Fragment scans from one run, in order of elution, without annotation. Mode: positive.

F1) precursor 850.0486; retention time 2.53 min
|ProductMz|norm. int.|
|---:|---:|
|808.002|999|
|809.001|224|
|675.985|113|
|227.927|74|
|215.973|61|
|232.925|53|
|247.937|48|
|320.913|47|
|411.948|46|
|319.934|41|
|543.971|38|
|711.278|36|
|211.906|34|
|231.923|34|
|449.958|34|
|563.971|32|
|579.991|32|

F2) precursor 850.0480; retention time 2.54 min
|ProductMz|norm. int.|
|---:|---:|
|808.000|999|
|299.929|154|
|809.007|138|
|675.988|136|
|228.913|131|
|563.961|115|
|850.044|93|
|431.956|85|
|185.952|74|
|368.261|66|
|462.494|66|
|411.938|65|
|695.289|63|
|336.957|62|
|225.932|49|
|258.962|49|
|677.007|49|
|111.974|47|
|234.967|47|
|161.970|46|
|809.994|46|
|115.037|45|
|302.922|43|
|500.999|43|
|238.960|42|
|245.938|42|
|394.908|42|
|436.870|42|
|248.920|40|
|320.910|40|
|472.408|40|
|492.070|40|
|622.701|40|
|697.769|40|
|216.953|39|
|543.922|39|

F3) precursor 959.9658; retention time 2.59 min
|ProductMz|norm. int.|
|---:|---:|
|958.005|999|
|922.004|318|
|959.972|297|
|494.871|217|
|252.905|213|
|434.961|201|
|813.849|196|
|955.975|192|
|317.836|188|
|336.957|188|
|129.056|184|
|457.481|159|
|690.608|159|
|486.824|155|
|229.918|150|
|319.947|146|
|643.923|142|
|355.015|138|
|576.100|138|
|80.947|130|
|629.020|130|
|753.188|125|
|860.894|121|
|743.226|117|
|596.309|113|
|880.537|109|
|543.958|105|
|812.786|105|
|940.991|105|
|824.815|100|
|253.905|96|
|818.830|96|
|863.996|96|
|677.977|92|
|922.082|92|
|789.979|84|

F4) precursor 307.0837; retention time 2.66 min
|ProductMz|norm. int.|
|---:|---:|
|84.046|999|
|305.243|307|
|130.050|290|
|116.021|213|
|187.068|184|
|162.023|175|
|224.040|166|
|278.937|166|
|76.038|162|
|179.050|154|
|196.955|154|
|205.974|149|
|209.000|149|
|239.045|149|
|195.123|145|
|167.024|141|
|209.030|137|
|220.042|137|
|235.022|137|
|180.897|132|
|169.048|128|
|147.032|120|
|179.034|120|
|211.070|120|
|276.064|120|
|209.065|115|
|290.056|111|
|162.881|107|
|163.001|102|
|185.037|102|
|289.012|102|
|112.043|98|
|291.017|98|
|165.010|94|
|273.139|90|
|231.042|73|

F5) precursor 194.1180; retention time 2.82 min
|ProductMz|norm. int.|
|---:|---:|
|194.121|999|
|128.988|220|
|100.988|206|
|84.960|168|
|164.985|152|
|152.050|136|
|183.018|136|
|130.031|124|
|135.042|119|
|138.065|101|
|165.006|84|
|95.087|82|
|105.965|82|
|130.964|82|
|146.998|82|
|169.010|75|
|118.942|68|
|144.961|68|
|152.967|68|
|107.049|65|
|153.952|65|
|146.957|63|
|151.949|47|

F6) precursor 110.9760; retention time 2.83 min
|ProductMz|norm. int.|
|---:|---:|
|96.009|999|
|87.005|875|
|110.977|550|
|78.000|544|
|79.019|449|
|97.011|254|
|88.023|225|
|105.012|225|
|99.002|219|
|78.998|207|
|88.006|195|

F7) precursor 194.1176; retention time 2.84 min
|ProductMz|norm. int.|
|---:|---:|
|194.120|999|
|135.046|251|
|100.993|245|
|153.961|111|
|84.958|101|
|102.972|101|
|183.017|91|
|107.959|89|
|164.993|86|
|133.083|84|
|165.009|76|
|121.965|74|
|172.937|70|
|119.002|68|
|128.985|68|
|166.993|68|
|126.062|64|
|131.089|62|
|100.964|60|
|164.944|60|
|128.962|54|
|174.980|54|
|147.939|51|
|169.958|43|
|133.102|41|

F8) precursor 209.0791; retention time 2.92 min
|ProductMz|norm. int.|
|---:|---:|
|209.082|999|
|149.058|147|
|191.065|147|
|166.979|144|
|128.987|136|
|200.010|136|
|205.042|136|
|162.983|133|
|186.965|133|
|164.072|122|
|166.073|111|
|144.004|103|
|121.102|92|
|178.922|77|
|164.976|44|

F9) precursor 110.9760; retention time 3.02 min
|ProductMz|norm. int.|
|---:|---:|
|87.005|999|
|96.011|463|
|110.974|103|
|95.011|84|
|90.008|75|
|98.008|75|
|96.999|73|
|105.014|70|
|79.023|68|
|107.012|64|
|99.950|62|
|78.000|55|
|77.012|46|
|105.001|44|
|94.084|39|
|82.016|31|

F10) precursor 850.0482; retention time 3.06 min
|ProductMz|norm. int.|
|---:|---:|
|808.005|999|
|850.059|225|
|675.998|188|
|246.923|139|
|809.014|134|
|185.951|105|
|245.939|105|
|266.926|96|
|320.918|91|
|807.434|91|
|563.969|89|
|299.926|80|
|227.925|77|
|271.942|77|
|225.940|74|
|319.931|74|
|381.924|71|
|327.844|65|
|319.889|63|
|655.968|63|
|229.920|60|
|359.954|60|
|249.020|59|
|451.955|59|
|647.333|59|
|391.935|57|
|474.942|57|
|382.015|55|
|495.981|54|
|617.516|54|
|635.319|54|
|686.883|54|
|807.553|54|
|411.942|52|
|247.933|51|
|298.828|51|

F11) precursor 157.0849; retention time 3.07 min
|ProductMz|norm. int.|
|---:|---:|
|157.084|999|
|125.005|164|
|116.928|105|
|155.037|98|
|81.959|89|
|97.068|84|
|106.997|82|
|113.965|82|
|141.090|77|
|132.983|72|
|146.960|70|
|89.940|68|
|115.968|68|
|116.984|61|
|135.954|61|
|83.085|44|

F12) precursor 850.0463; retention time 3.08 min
|ProductMz|norm. int.|
|---:|---:|
|808.004|999|
|809.001|163|
|245.938|105|
|850.049|79|
|808.077|67|
|583.978|65|
|563.963|60|
|336.939|53|
|337.942|50|
|463.783|50|
|481.982|49|
|675.971|49|
|83.028|46|
|391.932|46|
|427.418|43|
|621.447|43|
|684.874|43|
|248.919|42|
|327.006|40|
|127.990|39|
|429.965|39|
|655.973|39|
|269.931|38|
|500.004|38|
|537.275|38|
|156.041|37|
|321.925|37|
|701.809|37|
|320.924|35|
|344.303|35|
|513.290|35|
|367.024|34|
|419.410|34|
|243.946|33|
|250.912|33|
|808.926|33|

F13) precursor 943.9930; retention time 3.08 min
|ProductMz|norm. int.|
|---:|---:|
|944.001|999|
|375.970|177|
|703.368|177|
|620.824|161|
|448.977|153|
|755.461|150|
|466.954|142|
|504.968|142|
|211.898|138|
|416.903|138|
|822.380|138|
|471.771|130|
|795.341|130|
|765.938|126|
|326.890|122|
|693.024|122|
|338.744|114|
|239.058|110|
|517.134|110|
|811.910|110|
|318.894|106|
|470.785|106|
|494.276|102|
|809.728|102|
|209.063|98|
|400.868|87|
|414.269|87|
|838.639|87|
|672.027|83|
|734.882|75|
|773.471|75|
|587.737|71|
|677.817|67|
|837.785|55|
|811.615|47|
|814.927|43|

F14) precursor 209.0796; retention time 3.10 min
|ProductMz|norm. int.|
|---:|---:|
|209.077|999|
|84.960|188|
|162.010|184|
|97.993|180|
|184.980|153|
|192.069|133|
|171.986|125|
|116.963|110|
|131.004|110|
|182.984|102|
|149.011|98|
|109.076|55|

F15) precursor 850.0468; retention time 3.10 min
|ProductMz|norm. int.|
|---:|---:|
|808.000|999|
|850.057|168|
|808.997|165|
|675.975|85|
|227.922|72|
|246.927|60|
|822.602|48|
|362.962|45|
|245.941|42|
|318.030|40|
|490.477|39|
|620.248|37|
|210.914|36|
|248.920|36|
|563.953|36|
|649.408|36|
|83.019|35|
|360.920|35|
|200.960|34|
|701.521|34|
|164.959|33|
|334.838|33|
|370.974|33|
|807.860|33|
|229.923|32|
|328.966|32|
|695.943|32|
|165.012|31|
|165.972|31|
|171.085|31|
|344.955|31|
|655.992|31|

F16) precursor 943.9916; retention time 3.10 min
|ProductMz|norm. int.|
|---:|---:|
|944.001|999|
|363.901|133|
|508.788|128|
|418.963|126|
|231.104|124|
|605.322|107|
|690.862|103|
|518.911|98|
|689.316|98|
|351.908|93|
|652.766|93|
|365.782|77|
|727.862|77|
|510.847|75|
|566.940|75|
|941.989|70|
|465.956|68|
|491.896|68|
|494.840|65|
|545.960|65|
|550.745|65|
|688.820|65|
|453.942|63|
|624.812|63|
|640.972|63|
|330.903|54|
|630.869|54|
|624.745|51|
|728.808|51|
|329.034|49|
|683.943|44|
|634.569|40|
|595.729|33|

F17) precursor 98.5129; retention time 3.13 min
|ProductMz|norm. int.|
|---:|---:|
|96.013|999|
|87.004|340|
|97.010|120|
|80.973|72|

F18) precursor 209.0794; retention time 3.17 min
|ProductMz|norm. int.|
|---:|---:|
|209.079|999|
|149.057|318|
|186.106|258|
|84.960|255|
|125.988|189|
|191.072|156|
|134.045|129|
|172.959|129|
|77.008|120|
|167.108|114|
|143.997|108|
|104.952|105|
|192.125|102|
|154.056|99|
|96.042|96|
|166.959|84|
|184.969|78|
|185.033|75|
|166.984|66|
|182.961|57|

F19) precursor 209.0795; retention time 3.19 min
|ProductMz|norm. int.|
|---:|---:|
|209.080|999|
|84.961|142|
|202.985|127|
|184.983|121|
|193.123|108|
|166.963|95|
|176.100|88|
|168.953|84|
|138.128|80|
|166.933|75|
|185.040|75|
|119.004|71|
|205.036|69|
|151.114|67|
|128.987|65|
|186.982|65|
|195.119|60|
|169.014|54|
|187.007|39|
|149.011|34|

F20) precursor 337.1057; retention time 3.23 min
|ProductMz|norm. int.|
|---:|---:|
|337.107|999|
|123.042|189|
|181.084|144|
|209.078|139|
|254.994|124|
|202.894|119|
|249.039|106|
|275.083|103|
|100.114|98|
|276.883|96|
|270.858|88|
|257.969|86|
|84.086|83|
|158.920|78|
|220.987|71|
|235.040|71|
|281.005|71|
|320.976|71|
|268.935|68|
|297.063|63|
|213.119|58|
|193.056|50|
|143.883|45|
|190.888|45|

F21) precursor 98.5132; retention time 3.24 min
|ProductMz|norm. int.|
|---:|---:|
|87.005|999|
|88.024|278|
|96.011|265|
|94.013|171|

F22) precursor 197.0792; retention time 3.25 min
|ProductMz|norm. int.|
|---:|---:|
|197.080|999|
|123.045|218|
|181.084|154|
|83.010|138|
|191.031|100|
|118.999|96|
|136.073|93|
|191.003|90|
|167.028|87|
|151.949|77|

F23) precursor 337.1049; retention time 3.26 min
|ProductMz|norm. int.|
|---:|---:|
|337.106|999|
|181.088|295|
|209.079|235|
|264.958|216|
|140.918|193|
|334.955|180|
|217.050|166|
|319.227|166|
|233.918|161|
|275.010|161|
|174.990|152|
|294.074|134|
|296.064|129|
|195.012|124|
|241.062|124|
|238.109|120|
|312.853|115|
|322.858|101|
|335.164|97|
|313.025|92|

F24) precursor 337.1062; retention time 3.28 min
|ProductMz|norm. int.|
|---:|---:|
|337.103|999|
|319.201|144|
|247.014|127|
|123.084|124|
|307.970|124|
|128.891|113|
|331.043|110|
|115.074|107|
|190.941|101|
|312.110|101|
|200.918|98|
|250.906|98|
|189.042|95|
|291.077|95|
|275.995|92|
|297.985|92|
|174.010|87|
|181.081|87|
|123.044|81|
|169.017|78|
|158.995|66|
|252.902|52|
|264.958|43|

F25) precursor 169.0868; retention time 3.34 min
|ProductMz|norm. int.|
|---:|---:|
|169.084|999|
|109.069|333|
|81.070|272|
|163.026|258|
|165.009|249|
|123.082|230|
|125.040|225|
|110.069|164|
|111.042|150|
|141.978|150|
|128.986|141|
|127.078|127|
|84.961|122|
|149.935|122|
|88.949|108|

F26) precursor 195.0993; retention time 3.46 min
|ProductMz|norm. int.|
|---:|---:|
|195.102|999|
|135.044|257|
|127.968|122|
|133.084|114|
|164.946|111|
|191.004|98|
|83.010|95|
|164.062|90|
|137.100|74|
|149.986|72|
|137.081|66|
|177.106|64|
|108.053|56|
|184.937|53|

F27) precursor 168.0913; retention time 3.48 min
|ProductMz|norm. int.|
|---:|---:|
|168.092|999|
|121.051|215|
|112.047|133|
|84.960|133|
|147.034|110|
|115.007|56|
|118.095|55|
|109.064|53|
|141.069|53|
|103.043|47|
|129.022|47|
|151.120|45|
|110.006|36|
|131.000|36|
|155.990|34|
|165.041|33|
|125.979|31|
|148.076|30|
|145.991|28|
|132.111|27|
|131.110|26|
|144.005|25|
|127.080|25|
|149.113|22|
|81.071|21|
|100.091|21|
|119.004|21|
|122.070|21|
|132.086|20|
|132.061|20|
|104.964|19|
|157.016|19|
|111.048|18|
|107.084|18|
|150.119|18|
|162.055|18|

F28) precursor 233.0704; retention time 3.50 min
|ProductMz|norm. int.|
|---:|---:|
|233.070|999|
|223.086|935|
|205.076|460|
|147.034|320|
|165.043|277|
|176.076|222|
|187.068|213|
|129.023|195|
|209.040|155|
|173.115|137|
|167.047|134|
|113.964|128|
|133.017|128|
|188.986|122|
|121.959|116|
|171.105|116|
|160.067|113|
|166.044|110|
|96.997|104|
|156.092|100|
|171.016|97|
|172.101|94|
|127.963|91|
|187.958|91|
|163.037|88|
|219.008|88|
|105.031|85|
|145.020|85|
|224.925|85|
|155.104|73|
|210.957|64|
|83.046|46|
|192.988|46|

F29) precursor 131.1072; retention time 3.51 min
|ProductMz|norm. int.|
|---:|---:|
|86.095|999|
|131.106|799|
|120.027|640|
|122.020|519|
|118.050|506|
|102.969|480|
|93.020|400|
|90.906|386|
|78.997|240|

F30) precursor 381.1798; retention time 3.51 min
|ProductMz|norm. int.|
|---:|---:|
|233.068|999|
|251.083|759|
|234.076|252|
|335.176|205|
|187.066|201|
|171.102|188|
|129.022|176|
|205.076|176|
|223.090|141|
|266.059|130|
|247.087|87|
|208.893|85|
|296.035|85|
|364.192|83|
|187.970|77|
|287.109|68|
|315.986|68|
|191.052|66|
|165.051|64|
|238.906|62|
|239.024|62|
|179.047|58|
|197.063|56|
|260.840|56|
|213.948|54|
|345.117|54|
|233.024|50|
|220.836|48|
|344.929|46|
|289.062|41|
|331.209|41|
|221.076|39|

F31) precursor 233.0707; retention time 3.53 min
|ProductMz|norm. int.|
|---:|---:|
|233.070|999|
|205.077|659|
|147.032|653|
|223.087|557|
|129.022|251|
|133.017|112|
|184.061|98|
|153.026|96|
|188.074|96|
|160.957|93|
|183.061|93|
|129.039|88|
|153.066|88|
|96.995|86|
|173.059|86|
|128.989|84|
|209.071|81|
|223.047|79|
|112.987|76|
|143.972|76|
|167.021|76|
|143.000|74|
|144.004|74|
|136.932|62|
|146.958|62|
|163.025|62|
|174.974|62|
|187.066|60|
|165.041|57|
|190.042|55|
|180.969|45|

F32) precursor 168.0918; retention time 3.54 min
|ProductMz|norm. int.|
|---:|---:|
|168.091|999|
|84.961|817|
|121.054|219|
|144.000|120|
|125.989|115|
|127.076|100|
|129.021|95|
|129.992|91|
|115.008|87|
|112.045|81|
|141.061|73|
|151.099|69|
|132.060|67|
|143.045|66|
|109.060|64|
|123.055|64|
|103.044|62|
|114.077|62|
|147.032|62|
|94.037|59|
|79.062|56|
|153.021|55|
|102.971|52|
|85.965|50|
|124.084|50|
|128.988|50|
|162.997|45|
|165.047|39|
|157.015|31|

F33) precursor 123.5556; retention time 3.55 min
|ProductMz|norm. int.|
|---:|---:|
|121.054|999|
|112.050|660|
|88.027|547|
|79.020|468|
|113.964|457|
|105.072|197|
|99.946|186|
|81.924|158|
|115.944|119|

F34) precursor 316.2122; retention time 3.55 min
|ProductMz|norm. int.|
|---:|---:|
|171.100|999|
|316.210|771|
|102.091|711|
|123.117|324|
|120.084|126|
|205.078|120|
|150.062|108|
|215.937|94|
|115.041|82|
|241.100|82|
|214.982|80|
|277.100|75|
|128.109|73|
|132.009|73|
|242.998|73|
|250.965|73|
|203.035|71|
|275.020|71|
|225.027|69|
|171.002|67|
|279.227|67|
|124.122|63|
|171.054|61|
|241.062|61|
|273.067|59|
|95.084|55|
|199.089|55|
|223.082|55|
|255.155|55|
|299.059|49|
|276.921|47|
|216.972|39|
|105.033|31|
|171.142|31|

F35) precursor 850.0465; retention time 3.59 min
|ProductMz|norm. int.|
|---:|---:|
|808.009|999|
|809.004|314|
|850.055|204|
|810.007|188|
|675.974|173|
|245.937|159|
|355.835|117|
|564.969|105|
|334.943|96|
|392.925|92|
|227.925|89|
|154.995|87|
|691.131|84|
|689.991|82|
|718.844|77|
|212.914|75|
|693.998|75|
|272.020|71|
|184.963|70|
|437.015|70|
|340.774|66|
|592.035|66|
|651.354|66|
|439.986|65|
|801.836|65|
|134.021|63|
|324.977|63|
|482.992|63|
|572.816|63|
|225.947|61|
|248.920|61|
|299.928|61|
|571.934|61|
|650.391|61|
|243.998|59|
|297.018|59|

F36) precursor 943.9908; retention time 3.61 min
|ProductMz|norm. int.|
|---:|---:|
|943.988|999|
|247.113|367|
|171.097|235|
|297.913|176|
|447.902|154|
|732.398|154|
|374.728|147|
|530.001|147|
|770.917|147|
|726.929|136|
|80.950|129|
|864.688|129|
|941.023|129|
|336.961|125|
|901.989|118|
|457.872|114|
|602.555|114|
|705.317|114|
|234.965|107|
|281.026|107|
|735.029|103|
|750.793|103|
|761.288|103|
|678.818|99|
|552.685|95|
|642.791|92|
|808.548|88|
|818.417|88|
|484.747|81|
|524.660|81|
|624.821|81|
|649.838|77|
|683.887|73|
|930.742|73|
|607.973|70|
|779.535|70|

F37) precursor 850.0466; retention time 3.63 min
|ProductMz|norm. int.|
|---:|---:|
|808.000|999|
|809.004|246|
|850.050|221|
|675.999|116|
|431.951|110|
|246.927|101|
|563.972|100|
|210.923|67|
|543.968|67|
|810.004|66|
|236.961|65|
|212.913|60|
|558.826|60|
|185.948|59|
|276.996|59|
|334.791|59|
|248.922|58|
|255.979|58|
|164.964|56|
|831.421|56|
|605.424|54|
|190.917|52|
|360.122|46|
|584.951|46|
|678.999|46|
|279.958|44|
|523.975|44|
|292.921|42|
|424.793|42|
|204.008|41|
|227.092|41|
|334.937|41|
|689.896|41|
|153.986|40|
|432.931|40|
|339.934|39|

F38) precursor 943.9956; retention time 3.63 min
|ProductMz|norm. int.|
|---:|---:|
|943.988|999|
|576.818|158|
|820.362|158|
|532.915|154|
|940.986|150|
|667.852|142|
|872.253|142|
|324.843|135|
|479.954|131|
|217.037|127|
|250.806|127|
|400.867|127|
|221.924|123|
|380.134|123|
|484.910|123|
|621.996|119|
|542.883|115|
|774.836|115|
|490.765|108|
|492.905|108|
|528.828|108|
|518.728|100|
|552.892|100|
|223.094|92|
|259.987|92|
|752.931|92|
|384.373|88|
|611.905|88|
|688.805|88|
|733.801|88|
|462.828|73|
|793.880|73|
|383.998|69|
|622.028|65|
|508.870|61|
|775.784|61|

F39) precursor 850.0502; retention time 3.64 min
|ProductMz|norm. int.|
|---:|---:|
|808.003|999|
|808.998|208|
|850.038|156|
|245.938|112|
|248.916|92|
|175.989|90|
|807.920|87|
|359.945|86|
|232.923|66|
|322.890|56|
|675.975|54|
|809.984|54|
|403.663|53|
|507.894|53|
|425.989|50|
|344.998|47|
|348.000|47|
|461.981|47|
|641.405|46|
|759.839|46|
|297.935|45|
|347.002|42|
|155.002|41|
|155.980|41|
|489.865|41|
|736.915|40|
|210.888|39|
|299.925|39|
|152.999|38|
|162.964|38|
|289.940|38|
|321.817|38|
|228.923|37|
|357.947|37|
|390.950|37|
|284.908|35|

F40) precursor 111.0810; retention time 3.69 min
|ProductMz|norm. int.|
|---:|---:|
|87.005|999|
|96.010|530|
|111.081|186|
|97.032|105|
|83.000|102|
|99.011|91|
|97.010|64|
|93.029|50|
|98.006|47|
|106.011|33|

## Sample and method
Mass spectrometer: maXis 4G
Run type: blank
Study: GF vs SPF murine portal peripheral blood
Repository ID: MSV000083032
